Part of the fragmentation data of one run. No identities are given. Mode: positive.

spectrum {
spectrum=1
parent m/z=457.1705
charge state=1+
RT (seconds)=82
69.0341,0.318
85.0289,0.414
97.0288,1.000
99.0444,0.416
109.0287,0.576
111.0445,0.226
111.0807,0.257
127.0392,0.472
133.1014,0.224
135.0806,0.283
147.0806,0.312
149.0961,0.547
161.0960,0.620
171.0805,0.248
175.0754,0.344
177.0909,0.258
189.0910,0.637
217.0856,0.322
}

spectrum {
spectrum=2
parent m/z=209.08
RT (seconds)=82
91.0546,0.132
93.0339,0.199
93.0703,0.169
95.0495,0.096
103.0546,0.135
106.0416,0.389
107.0860,0.094
121.0650,0.654
121.1014,0.160
125.0599,0.142
131.0493,0.174
149.0597,1.000
153.0906,0.147
159.0440,0.180
177.0546,0.831
181.0863,0.106
203.9383,0.135
209.0804,0.214
}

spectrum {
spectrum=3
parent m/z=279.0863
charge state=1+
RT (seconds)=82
107.0859,0.162
119.0857,0.323
121.0651,0.150
131.0855,0.197
133.0648,0.182
135.0804,0.470
147.0803,0.424
149.0962,0.175
159.0804,0.387
161.0597,0.269
163.0753,0.476
175.0752,0.292
177.0908,0.220
179.0701,0.401
187.0750,0.191
191.0701,1.000
192.0772,0.147
203.0705,0.181
}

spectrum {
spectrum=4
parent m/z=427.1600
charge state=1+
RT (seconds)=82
69.0341,0.563
95.0495,0.811
109.0651,0.481
111.0443,1.000
121.0650,0.606
123.0442,0.489
133.0648,0.572
135.0441,0.534
137.0596,0.761
153.0546,0.569
159.0805,0.457
161.0597,0.779
173.0960,0.723
175.0753,0.523
185.0960,0.464
187.0753,0.499
201.0909,0.933
229.0856,0.582
}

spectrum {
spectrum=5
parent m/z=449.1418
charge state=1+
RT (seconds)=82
63.9755,0.140
63.9793,0.061
153.0178,0.085
232.8827,0.014
385.9508,0.018
387.1407,0.018
405.1488,0.019
449.1376,1.000
}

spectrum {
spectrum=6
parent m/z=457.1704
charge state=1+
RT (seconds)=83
69.0340,0.414
85.0288,0.602
97.0287,1.000
99.0443,0.636
109.0287,0.691
111.0443,0.338
111.0805,0.390
127.0391,0.564
135.0804,0.459
147.0805,0.520
149.0961,0.717
161.0959,0.826
171.0799,0.372
175.0751,0.469
189.0909,0.797
191.0701,0.565
217.0859,0.399
279.0862,0.533
}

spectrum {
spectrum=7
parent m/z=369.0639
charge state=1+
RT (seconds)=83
139.0389,0.702
151.0392,0.096
164.0464,0.061
201.0215,1.000
202.0244,0.059
218.0813,0.261
272.0677,0.106
}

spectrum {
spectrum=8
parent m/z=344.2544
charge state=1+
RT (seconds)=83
96.0811,0.062
114.0915,1.000
131.1180,0.177
227.1752,0.355
228.1591,0.119
244.2017,0.130
326.2437,0.133
327.2263,0.114
}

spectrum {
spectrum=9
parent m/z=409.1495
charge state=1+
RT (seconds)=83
95.0496,0.616
111.0443,0.858
121.0649,0.534
125.0599,1.000
133.0648,0.396
135.0442,0.592
137.0597,0.661
149.0598,0.549
151.0389,0.555
153.0548,0.551
157.1012,0.399
161.0595,0.839
165.0547,0.540
173.0960,0.645
177.0548,0.419
185.0959,0.367
201.0910,0.732
229.0866,0.522
}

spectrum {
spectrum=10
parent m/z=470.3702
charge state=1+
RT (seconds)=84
96.0812,0.225
114.0916,1.000
131.1180,0.203
209.1648,0.381
226.1913,0.167
227.1752,0.749
228.1790,0.154
244.2018,0.362
322.2485,0.239
323.2532,0.105
339.2752,0.105
340.2580,0.290
341.2638,0.130
357.2858,0.325
358.2891,0.154
452.3593,0.132
453.3452,0.180
470.3703,0.254
}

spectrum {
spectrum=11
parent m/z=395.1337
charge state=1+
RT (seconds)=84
69.0341,0.588
111.0444,0.655
123.0440,0.591
157.1012,0.749
161.0599,0.604
173.0959,0.653
181.1010,0.511
185.0959,0.884
197.0963,1.000
199.1118,0.640
201.0907,0.551
211.0753,0.536
213.0914,0.516
225.0920,0.867
227.1066,0.602
229.0862,0.614
243.1011,0.564
253.0857,0.800
}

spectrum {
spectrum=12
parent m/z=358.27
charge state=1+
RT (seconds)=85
96.0812,0.109
114.0916,1.000
131.1180,0.046
132.1020,0.107
209.1650,0.102
227.1753,0.367
228.1593,0.600
245.1858,0.258
322.2483,0.053
340.2596,0.114
341.2428,0.162
358.2698,0.157
}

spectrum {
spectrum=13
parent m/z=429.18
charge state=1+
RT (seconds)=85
95.0497,1.000
97.0287,0.464
109.0652,0.450
137.0595,0.544
159.0806,0.437
173.0962,0.451
177.0550,0.566
201.0907,0.482
205.0500,0.557
211.0964,0.643
223.1134,0.433
225.1274,0.467
255.1019,0.416
269.1178,0.766
297.1129,0.506
301.1066,0.472
315.1227,0.438
337.1275,0.454
}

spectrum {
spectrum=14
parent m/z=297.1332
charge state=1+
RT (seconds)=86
131.0856,0.095
143.0854,0.074
145.1011,0.493
159.1167,0.152
171.1168,0.304
173.0962,0.366
175.0753,0.354
187.1117,0.858
188.1157,0.050
189.1273,0.048
191.1065,0.079
197.0962,0.058
205.1226,0.121
215.1067,0.654
217.1221,0.066
233.1171,1.000
234.1208,0.077
261.1124,0.102
}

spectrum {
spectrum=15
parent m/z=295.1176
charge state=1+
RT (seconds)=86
121.0649,0.094
135.0804,0.120
139.0753,0.404
151.1116,0.907
161.0960,0.120
163.0754,0.097
165.0546,1.000
165.0908,0.126
175.0753,0.119
175.1115,0.128
179.0704,0.109
179.1064,0.216
181.1221,0.208
189.0908,0.253
203.1064,0.120
207.1014,0.756
221.1170,0.213
295.1173,0.313
}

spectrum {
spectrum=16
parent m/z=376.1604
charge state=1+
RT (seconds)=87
109.0651,0.199
137.0598,0.303
145.0496,0.942
149.0963,0.161
151.1118,0.143
155.0703,0.598
163.0757,0.139
165.0548,0.146
175.0755,0.173
189.0912,0.217
193.0860,0.158
207.1017,0.438
217.0861,0.279
235.0967,0.207
249.1125,0.151
263.0913,0.217
281.1023,0.123
295.1176,1.000
}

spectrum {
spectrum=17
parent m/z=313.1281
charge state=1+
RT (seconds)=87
135.0806,0.432
145.1012,0.664
149.0962,0.386
161.0963,0.405
163.0755,0.864
163.1117,0.466
173.0962,0.655
177.0547,0.424
179.1067,0.620
180.1147,0.846
189.0912,0.750
191.0704,0.388
191.1067,0.980
203.1068,0.353
205.1224,0.389
207.1017,0.468
217.0863,0.525
219.1017,1.000
}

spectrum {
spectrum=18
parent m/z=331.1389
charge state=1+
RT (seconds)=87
109.0650,0.575
133.1011,0.277
137.0599,0.429
139.0754,0.246
145.0496,1.000
147.0801,0.281
149.0962,0.345
151.1118,0.305
155.0706,0.336
161.0957,0.293
165.0546,0.362
165.0913,0.266
175.0755,0.500
179.1069,0.280
189.0910,0.530
193.0866,0.317
207.1013,0.708
217.0862,0.337
}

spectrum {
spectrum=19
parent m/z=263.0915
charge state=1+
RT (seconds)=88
119.0858,0.232
133.0648,0.116
137.0599,0.088
143.0856,0.091
145.1013,0.127
147.0805,0.380
148.0884,0.578
149.0964,0.111
159.0806,0.076
161.0961,0.200
171.0805,0.098
173.0961,0.100
175.0755,1.000
176.0799,0.073
177.0908,0.081
189.0910,0.177
193.0861,0.142
217.0861,0.145
}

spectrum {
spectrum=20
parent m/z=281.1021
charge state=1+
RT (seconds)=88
81.0705,0.231
109.0653,0.583
127.0393,0.350
127.0757,0.203
137.0599,1.000
137.0962,0.194
139.0393,0.248
147.0808,0.201
149.0964,0.259
153.0184,0.982
161.0960,0.238
165.0913,0.295
175.0755,0.224
189.0911,0.415
193.0861,0.471
217.0861,0.438
235.0963,0.299
263.0909,0.197
}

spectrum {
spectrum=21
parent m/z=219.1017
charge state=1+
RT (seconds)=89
93.0704,0.187
105.0703,0.419
107.0859,0.234
117.0701,0.220
119.0858,0.191
121.0651,0.459
121.1015,0.191
135.0805,0.202
145.1013,0.954
149.0600,0.271
149.0963,0.262
158.0729,0.198
163.1118,0.336
173.0963,0.563
177.0547,0.293
177.0908,0.207
191.1067,0.757
219.1016,1.000
}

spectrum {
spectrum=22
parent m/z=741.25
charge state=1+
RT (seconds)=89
287.0891,0.593
288.0924,0.400
289.0942,0.077
319.1152,0.325
320.1187,0.235
321.1200,0.054
337.1255,0.044
338.1281,0.042
364.1081,0.042
381.1157,0.961
382.1191,1.000
383.1212,0.302
}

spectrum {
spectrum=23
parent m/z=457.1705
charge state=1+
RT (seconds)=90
69.0341,0.290
81.0340,0.354
81.0705,0.270
85.0290,0.287
97.0288,0.699
99.0443,0.456
109.0287,1.000
111.0445,0.277
111.0807,0.492
127.0390,0.724
135.0802,0.387
147.0808,0.313
149.0962,0.493
161.0960,0.668
175.0756,0.266
177.0547,0.213
189.0910,0.642
217.0861,0.261
}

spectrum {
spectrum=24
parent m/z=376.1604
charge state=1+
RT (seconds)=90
109.0653,0.203
137.0600,0.283
145.0495,0.963
151.1119,0.152
155.0702,0.603
165.0548,0.149
175.0750,0.187
179.1064,0.140
189.0909,0.260
191.1063,0.163
193.0863,0.168
207.1016,0.461
217.0853,0.302
235.0967,0.179
245.0811,0.142
249.1128,0.128
263.0911,0.258
295.1179,1.000
}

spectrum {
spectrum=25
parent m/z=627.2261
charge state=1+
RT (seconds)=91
447.1621,0.145
465.1732,0.474
507.1829,0.104
537.1943,0.962
538.1979,0.101
567.2065,0.168
609.2165,0.151
627.2256,1.000
}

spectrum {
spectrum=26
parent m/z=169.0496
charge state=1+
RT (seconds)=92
81.0340,0.062
109.0287,0.302
111.0444,0.048
126.0313,0.189
141.0546,1.000
169.0496,0.376
}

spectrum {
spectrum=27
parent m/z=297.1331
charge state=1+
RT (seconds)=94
93.0702,0.194
109.0650,0.393
121.0650,0.488
121.1014,0.376
145.1013,0.198
149.0961,0.284
153.0181,0.312
159.1167,0.756
169.1010,0.206
171.1167,0.407
177.1273,0.409
187.1117,0.901
205.1221,0.737
215.1065,1.000
233.1172,0.796
261.1121,0.403
279.1225,0.360
297.1339,0.341
}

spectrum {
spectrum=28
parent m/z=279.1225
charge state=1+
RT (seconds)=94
93.0702,0.449
107.0857,0.330
109.0650,0.598
119.0858,0.371
121.0649,0.875
121.1013,0.732
135.0804,0.374
145.0646,0.341
147.0802,0.353
149.0961,0.603
159.1167,1.000
177.1272,0.725
187.1115,0.889
205.1221,0.960
215.1065,0.637
233.1170,0.540
261.1120,0.394
279.1222,0.427
}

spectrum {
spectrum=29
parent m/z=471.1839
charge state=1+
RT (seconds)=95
95.0106,0.073
96.0187,0.048
112.0135,0.049
113.0212,0.116
185.0420,0.146
201.0372,0.081
203.0525,0.090
219.0625,0.067
234.0862,1.000
235.0924,0.120
259.0787,0.227
277.1044,0.131
309.1306,0.048
440.1655,0.072
441.1722,0.167
471.1805,0.892
}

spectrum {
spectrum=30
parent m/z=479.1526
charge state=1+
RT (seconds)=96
64.0206,0.423
185.0426,0.158
317.0994,0.068
345.0955,0.044
371.1100,0.498
417.1098,0.043
433.1479,0.178
461.1412,0.908
462.1444,0.070
479.1523,1.000
}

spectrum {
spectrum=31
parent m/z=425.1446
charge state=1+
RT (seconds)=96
69.0341,0.514
85.0289,0.421
95.0495,0.392
111.0442,1.000
123.0442,0.590
135.0441,0.422
161.0592,0.450
177.0538,0.421
185.0962,0.521
201.0913,0.424
213.0906,0.656
225.0912,0.448
227.1068,0.912
241.0867,0.462
255.1017,0.420
265.0878,0.379
269.0805,0.415
283.0975,0.421
}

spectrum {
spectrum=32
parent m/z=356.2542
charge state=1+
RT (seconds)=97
85.0653,0.115
96.0812,0.075
113.0600,0.095
114.0916,1.000
131.1180,0.115
190.1226,0.051
208.1332,0.195
227.1751,0.120
244.2020,0.048
}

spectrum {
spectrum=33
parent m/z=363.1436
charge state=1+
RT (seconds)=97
95.0495,0.163
163.0754,0.177
185.0960,0.196
191.0700,0.153
205.0857,0.173
213.0914,0.231
253.1226,0.253
255.1374,0.170
257.1173,0.162
262.0833,0.183
271.1322,0.217
299.1276,0.426
301.1070,0.199
301.1434,0.163
317.1384,0.181
327.1227,0.441
345.1330,0.753
363.1438,1.000
}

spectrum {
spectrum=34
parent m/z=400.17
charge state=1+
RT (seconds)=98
109.0651,0.621
137.0597,0.540
155.0703,0.751
163.0753,0.640
185.0961,0.466
191.0701,0.815
205.0857,0.464
209.0804,0.915
213.0910,0.852
225.1267,0.525
253.1225,0.852
255.1378,0.716
271.1326,1.000
281.1172,0.619
299.1273,0.939
317.1383,0.519
327.1226,0.753
363.1433,0.477
}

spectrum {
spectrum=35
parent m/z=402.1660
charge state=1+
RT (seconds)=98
70.0657,1.000
112.0871,0.166
191.0700,0.120
233.0917,0.060
250.1183,0.283
402.1663,0.066
}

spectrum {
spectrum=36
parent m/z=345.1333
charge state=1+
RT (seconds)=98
137.0598,0.711
185.0959,0.571
211.1118,0.355
213.0909,0.930
227.1430,0.362
239.1062,0.308
241.0858,0.457
241.1220,0.319
253.1218,0.510
255.1378,0.729
271.1326,0.477
281.1165,0.440
283.1324,0.633
299.1279,0.729
301.1068,0.326
301.1433,0.300
327.1217,0.632
345.1331,1.000
}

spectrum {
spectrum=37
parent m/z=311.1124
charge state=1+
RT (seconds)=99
119.0858,0.178
131.0856,0.176
135.0803,0.167
145.0645,0.128
147.0805,0.283
152.1070,0.177
159.0804,0.390
161.0595,0.186
163.0749,0.167
167.0699,0.235
175.0752,1.000
177.0908,0.119
179.0702,0.429
180.1018,0.150
187.0751,0.249
191.0701,0.163
203.0701,0.329
279.0862,0.142
}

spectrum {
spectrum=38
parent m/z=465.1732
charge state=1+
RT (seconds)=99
63.9048,0.155
92.0194,0.011
433.1453,0.025
447.1625,0.018
465.1730,1.000
}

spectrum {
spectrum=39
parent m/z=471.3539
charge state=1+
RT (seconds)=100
96.0812,0.252
113.1076,0.083
114.0915,1.000
132.1019,0.127
209.1647,0.438
226.1915,0.082
227.1751,0.557
228.1592,0.796
229.1631,0.059
245.1858,0.466
322.2485,0.285
340.2592,0.263
341.2424,0.425
358.2696,0.552
359.2724,0.064
453.3430,0.358
454.3309,0.116
471.3536,0.501
}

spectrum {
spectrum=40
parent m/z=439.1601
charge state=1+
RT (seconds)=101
95.0495,0.266
123.0442,1.000
124.0479,0.051
140.0470,0.150
147.0440,0.045
149.0602,0.047
151.0389,0.296
153.0547,0.052
155.0702,0.897
165.0550,0.066
167.0703,0.249
177.0553,0.045
178.0625,0.080
179.0702,0.050
183.0651,0.835
195.0659,0.043
}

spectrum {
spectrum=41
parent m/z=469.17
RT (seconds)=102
95.0495,0.263
123.0442,1.000
137.0596,0.063
140.0467,0.159
153.0183,0.054
153.0543,0.048
155.0702,0.918
156.0735,0.050
165.0550,0.074
167.0702,0.255
177.0545,0.062
180.0780,0.060
181.0492,0.272
183.0651,0.644
193.0499,0.047
195.0652,0.056
207.0654,0.046
208.0730,0.187
}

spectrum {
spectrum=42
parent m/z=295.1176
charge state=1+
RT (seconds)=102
97.0652,0.405
105.0703,0.149
123.0442,0.875
125.0600,0.175
139.0754,0.153
151.1116,0.185
161.0595,0.179
161.0956,0.143
165.0547,0.200
175.1114,0.229
179.1067,0.428
189.0907,0.170
203.1065,0.778
207.1013,0.157
221.1173,0.322
231.1020,0.228
234.9877,0.186
249.1119,1.000
}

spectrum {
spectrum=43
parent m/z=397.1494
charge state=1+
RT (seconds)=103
85.0288,0.542
95.0495,1.000
109.0650,0.712
121.0649,0.390
123.0440,0.360
133.0650,0.526
137.0597,0.904
147.0804,0.627
157.1010,0.577
175.0750,0.580
177.0547,0.395
179.0703,0.428
185.0963,0.666
197.0962,0.629
213.0906,0.657
227.1075,0.337
269.1159,0.393
273.1129,0.408
}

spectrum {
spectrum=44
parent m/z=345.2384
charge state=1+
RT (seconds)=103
96.0811,0.069
114.0916,1.000
132.1019,0.158
227.1754,0.085
228.1593,0.596
245.1858,0.154
327.2275,0.214
}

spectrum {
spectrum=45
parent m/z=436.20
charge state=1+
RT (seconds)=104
203.0529,0.054
215.1432,0.059
216.1466,0.017
273.1458,0.085
274.1488,0.029
293.1333,0.019
407.2046,0.010
417.1897,0.009
436.2025,1.000
}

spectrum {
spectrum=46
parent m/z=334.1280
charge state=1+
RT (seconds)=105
95.0496,0.108
109.0649,0.085
121.0651,0.064
135.0805,0.054
137.0597,0.092
145.1013,0.064
147.0802,0.054
157.1009,0.089
159.0802,0.058
173.0959,0.075
185.0960,0.083
201.0915,0.082
213.0918,0.052
215.1271,0.113
229.0865,0.054
274.1071,0.077
292.1190,0.076
334.1282,1.000
}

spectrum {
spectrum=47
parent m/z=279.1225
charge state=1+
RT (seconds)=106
95.0495,0.458
97.0288,0.583
119.0858,0.480
131.0855,0.423
145.1011,0.333
147.0803,0.575
149.0596,0.638
157.0647,0.820
159.0804,0.731
159.1167,0.798
175.0751,0.636
185.0597,1.000
187.0754,0.616
187.1115,0.604
203.0702,0.586
215.1061,0.387
231.0651,0.323
237.0753,0.370
}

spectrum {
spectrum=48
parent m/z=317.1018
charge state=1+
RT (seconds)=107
68.9977,0.343
95.0495,0.688
109.0650,0.216
123.0441,0.304
131.0855,0.227
143.0855,0.398
157.1012,0.427
169.1009,0.240
171.0801,0.302
183.0803,0.223
185.0960,0.631
201.0909,0.273
211.0751,0.251
213.0904,0.217
225.0905,0.311
229.0861,0.274
257.0805,0.257
317.1017,1.000
}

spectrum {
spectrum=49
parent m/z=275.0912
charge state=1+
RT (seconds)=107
95.0494,0.514
105.0702,0.316
111.0443,0.333
121.0651,0.288
123.0441,0.782
131.0854,0.467
143.0855,0.373
145.1010,0.782
155.0854,0.662
159.0804,0.621
173.0960,0.903
183.0802,0.643
187.0752,0.748
201.0908,1.000
211.0752,0.359
215.0698,0.481
229.0858,0.761
275.0912,0.573
}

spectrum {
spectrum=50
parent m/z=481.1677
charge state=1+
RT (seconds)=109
67.9148,0.005
137.0594,0.012
185.0423,0.008
203.0523,0.011
313.8981,0.006
319.1138,0.036
376.1161,0.007
481.1664,1.000
}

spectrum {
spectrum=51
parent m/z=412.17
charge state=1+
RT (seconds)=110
59.0498,0.618
69.0341,0.825
95.0494,0.571
109.0651,0.469
111.0443,0.840
114.0917,0.679
121.0651,0.587
131.0853,0.469
135.0804,0.783
157.1009,0.519
159.0803,0.818
161.0598,0.612
163.0751,0.662
173.0961,0.964
185.0960,0.616
201.0910,1.000
229.0860,0.754
247.0959,0.497
}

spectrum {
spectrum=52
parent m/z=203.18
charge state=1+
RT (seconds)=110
81.0704,0.096
84.9602,0.047
93.0703,0.077
95.0860,0.186
105.0702,0.329
107.0858,0.109
109.1015,0.111
119.0858,0.231
121.1013,0.120
133.1012,0.190
145.1012,0.054
147.1168,1.000
148.1201,0.063
157.1010,0.071
161.0961,0.079
161.1324,0.099
175.1482,0.069
203.1795,0.440
}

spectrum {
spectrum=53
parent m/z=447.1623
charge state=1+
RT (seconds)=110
189.0521,0.517
205.0465,0.055
235.0570,0.076
250.0809,1.000
251.0856,0.074
447.1612,0.150
}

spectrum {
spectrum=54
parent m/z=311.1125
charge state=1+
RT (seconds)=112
119.0856,0.117
131.0856,0.140
147.0804,0.186
159.0805,0.224
161.0599,0.109
161.0961,0.103
163.0755,0.107
175.0754,1.000
179.0702,0.156
185.0599,0.101
187.0753,0.151
189.0910,0.201
203.0703,0.507
217.0860,0.100
230.0576,0.121
231.0651,0.207
235.0964,0.208
245.0808,0.267
}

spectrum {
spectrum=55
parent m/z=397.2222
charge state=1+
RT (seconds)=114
69.0341,0.116
81.0705,0.064
85.0289,0.446
97.0288,0.144
105.0704,0.079
127.0392,0.133
131.0856,0.082
133.1012,0.070
143.0857,0.109
145.1013,0.088
157.1012,0.176
159.1169,0.153
189.1637,0.089
199.1483,0.099
205.1587,0.171
217.1587,1.000
218.1617,0.064
235.1692,0.761
}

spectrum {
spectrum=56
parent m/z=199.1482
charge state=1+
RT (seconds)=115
55.0550,0.037
69.0704,0.103
93.0703,0.044
105.0702,0.100
119.0857,0.063
129.0699,0.054
131.0854,0.048
142.0776,0.053
143.0854,0.547
144.0881,0.037
145.1009,0.042
156.0930,0.041
157.1010,0.751
158.1047,0.059
170.1093,0.037
171.1165,0.184
184.1245,0.046
199.1480,1.000
}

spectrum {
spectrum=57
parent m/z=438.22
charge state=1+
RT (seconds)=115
203.0524,0.253
204.0563,0.021
217.1586,0.021
257.1503,0.061
258.1549,0.020
438.2176,1.000
}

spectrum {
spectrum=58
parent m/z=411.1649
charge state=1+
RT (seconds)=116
59.0498,0.547
85.0288,0.462
97.0286,0.352
97.0652,0.564
109.0650,0.568
121.0649,1.000
137.0596,0.865
155.0702,0.414
161.0596,0.611
171.0805,0.411
183.0807,0.361
185.0957,0.419
193.0859,0.482
213.0914,0.456
227.1067,0.489
233.0796,0.745
273.1126,0.415
291.1229,0.394
}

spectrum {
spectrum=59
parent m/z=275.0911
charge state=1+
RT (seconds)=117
63.8867,0.114
67.0549,0.072
69.0705,0.084
79.0548,0.103
95.0496,0.272
97.0652,0.425
123.0442,0.611
125.0599,0.128
133.0285,0.838
133.0650,0.076
141.0546,0.075
145.1011,0.101
151.0390,1.000
161.0594,0.145
173.0597,0.220
173.0960,0.120
201.0913,0.103
229.0856,0.104
}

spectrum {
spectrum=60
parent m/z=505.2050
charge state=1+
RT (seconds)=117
151.0388,0.087
201.0908,0.050
205.0471,1.000
206.0500,0.058
217.0842,0.048
229.0853,0.068
247.0970,0.041
275.0909,0.151
276.0948,0.046
293.0993,0.123
307.1154,0.127
505.2036,0.144
}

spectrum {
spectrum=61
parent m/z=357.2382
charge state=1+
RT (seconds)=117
85.0652,0.233
96.0811,0.097
113.0599,0.159
114.0915,1.000
132.1019,0.111
190.1225,0.082
208.1330,0.203
227.1753,0.068
228.1592,0.248
245.1856,0.074
}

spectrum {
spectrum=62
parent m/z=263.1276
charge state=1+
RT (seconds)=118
69.0705,0.180
81.0704,0.391
97.0652,0.245
109.0651,0.675
121.0649,0.247
127.0755,0.353
131.0856,1.000
137.0598,0.193
147.0804,0.350
159.0804,0.413
161.1324,0.300
171.1167,0.282
173.1324,0.193
175.0754,0.182
175.1115,0.196
189.1273,0.437
217.1222,0.291
263.1277,0.435
}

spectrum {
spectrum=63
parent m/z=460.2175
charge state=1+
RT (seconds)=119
81.0704,0.086
85.0289,0.188
97.0288,0.055
109.0652,0.082
127.0389,0.057
127.0752,0.063
131.0855,0.112
159.0802,0.089
161.1324,0.070
163.1479,0.081
173.1326,0.062
175.0753,0.086
189.1273,0.135
217.1222,0.157
235.1329,0.055
245.1171,0.120
263.1275,1.000
264.1309,0.095
}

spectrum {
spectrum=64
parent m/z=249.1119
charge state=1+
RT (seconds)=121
129.0698,0.226
131.0855,0.371
143.0854,0.093
145.0646,0.066
157.0647,0.193
159.0803,0.812
161.0959,0.268
169.0760,0.071
170.0723,0.084
171.0801,0.183
173.0596,0.076
187.0751,0.544
189.0908,0.306
199.0749,0.095
204.0779,0.363
216.0778,0.130
231.1013,0.232
249.1117,1.000
}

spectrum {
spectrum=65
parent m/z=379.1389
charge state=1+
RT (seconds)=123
97.0652,0.239
125.0599,0.265
137.0598,0.380
149.0598,0.266
177.0546,0.607
181.0498,0.258
185.0962,0.278
197.0962,0.225
199.1119,0.291
207.0652,0.262
209.0965,0.340
213.0909,0.430
217.0496,0.347
227.1065,0.512
237.0916,0.306
255.1015,0.417
273.1120,1.000
319.1177,0.362
}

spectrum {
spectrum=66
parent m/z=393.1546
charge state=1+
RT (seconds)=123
95.0495,0.221
97.0652,0.243
121.0651,0.305
125.0599,0.313
137.0595,0.253
145.0649,0.207
147.0805,1.000
153.0546,0.262
157.1013,0.256
161.0598,0.206
169.1011,0.182
185.0960,0.562
189.0911,0.262
193.0859,0.622
203.1067,0.344
213.0910,0.560
231.1013,0.561
301.1071,0.415
}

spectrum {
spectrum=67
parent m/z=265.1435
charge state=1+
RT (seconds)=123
69.0341,0.170
69.0705,0.201
97.0652,0.714
107.0858,0.317
109.0651,0.678
121.1015,0.189
123.0806,0.392
131.0856,0.193
135.0806,0.294
159.0804,0.575
159.1167,0.281
163.0754,0.662
173.1325,0.804
177.0911,0.257
191.1430,0.616
201.1273,0.549
219.1378,1.000
265.1430,0.157
}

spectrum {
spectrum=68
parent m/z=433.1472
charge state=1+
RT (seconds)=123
105.0696,0.018
145.1007,0.017
206.0554,0.112
254.8311,0.016
316.2816,0.015
389.1561,0.136
401.1167,0.017
433.1432,1.000
}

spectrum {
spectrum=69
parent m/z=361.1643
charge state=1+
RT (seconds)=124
107.0494,0.470
121.0651,0.358
129.0701,0.234
137.0597,0.322
149.0596,0.244
153.0548,0.245
157.0650,0.342
161.0597,0.543
163.0754,0.476
167.0703,0.845
181.0860,1.000
189.0912,0.736
213.0908,0.254
225.0909,0.236
253.0861,0.239
257.1172,0.280
285.1126,0.257
301.1065,0.530
}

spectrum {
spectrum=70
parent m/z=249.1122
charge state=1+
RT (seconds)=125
129.0699,0.210
131.0855,0.385
143.0854,0.094
144.0569,0.075
145.0646,0.085
157.0648,0.172
159.0803,0.817
161.0960,0.242
169.0760,0.074
170.0724,0.100
171.0802,0.170
187.0753,0.517
189.0909,0.286
199.0750,0.095
204.0779,0.323
216.0780,0.114
231.1012,0.213
249.1118,1.000
}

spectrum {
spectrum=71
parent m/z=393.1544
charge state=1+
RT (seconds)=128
95.0495,0.371
97.0652,0.364
109.0651,0.237
121.0650,0.532
125.0599,0.591
133.0648,0.232
137.0598,0.429
147.0804,1.000
149.0596,0.244
153.0545,0.272
157.1010,0.418
171.0803,0.269
185.0960,0.674
193.0860,0.553
199.1122,0.244
203.1069,0.285
213.0911,0.652
231.1014,0.501
}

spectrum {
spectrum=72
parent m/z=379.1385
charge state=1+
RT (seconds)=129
85.0289,0.442
95.0496,0.923
97.0652,0.288
109.0652,0.687
123.0441,0.343
137.0597,1.000
153.0547,0.308
155.0703,0.642
175.0754,0.349
179.0702,0.298
185.0961,0.321
207.0652,0.562
213.0912,0.386
225.0750,0.314
231.1014,0.333
237.0743,0.393
297.1122,0.460
315.1223,0.415
}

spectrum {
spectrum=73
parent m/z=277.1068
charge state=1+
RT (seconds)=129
79.0548,0.351
95.0496,0.249
97.0652,0.454
107.0495,0.300
119.0857,0.238
121.0650,0.452
125.0599,0.389
135.0441,0.293
142.0778,0.249
147.0804,1.000
153.0546,0.373
157.1011,0.598
175.1117,0.303
185.0960,0.789
193.0860,0.548
203.1067,0.267
213.0910,0.452
231.1014,0.241
}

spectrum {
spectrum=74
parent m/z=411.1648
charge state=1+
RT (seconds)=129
95.0495,0.357
97.0651,0.337
107.0497,0.229
121.0653,0.344
123.0443,0.188
125.0600,0.429
133.0650,0.300
137.0602,0.388
147.0805,1.000
153.0551,0.201
157.1009,0.338
159.0804,0.234
161.0603,0.237
185.0962,0.540
193.0859,0.612
203.1064,0.341
213.0907,0.715
231.1014,0.472
}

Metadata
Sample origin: Euphorbiaceae
Instrument: Q-Exactive Plus
Preparation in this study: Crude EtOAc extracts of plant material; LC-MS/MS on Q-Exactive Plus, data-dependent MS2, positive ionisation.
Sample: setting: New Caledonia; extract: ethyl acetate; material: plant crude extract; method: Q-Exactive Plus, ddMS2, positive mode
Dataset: New Caledonian Euphorbiaceae part2
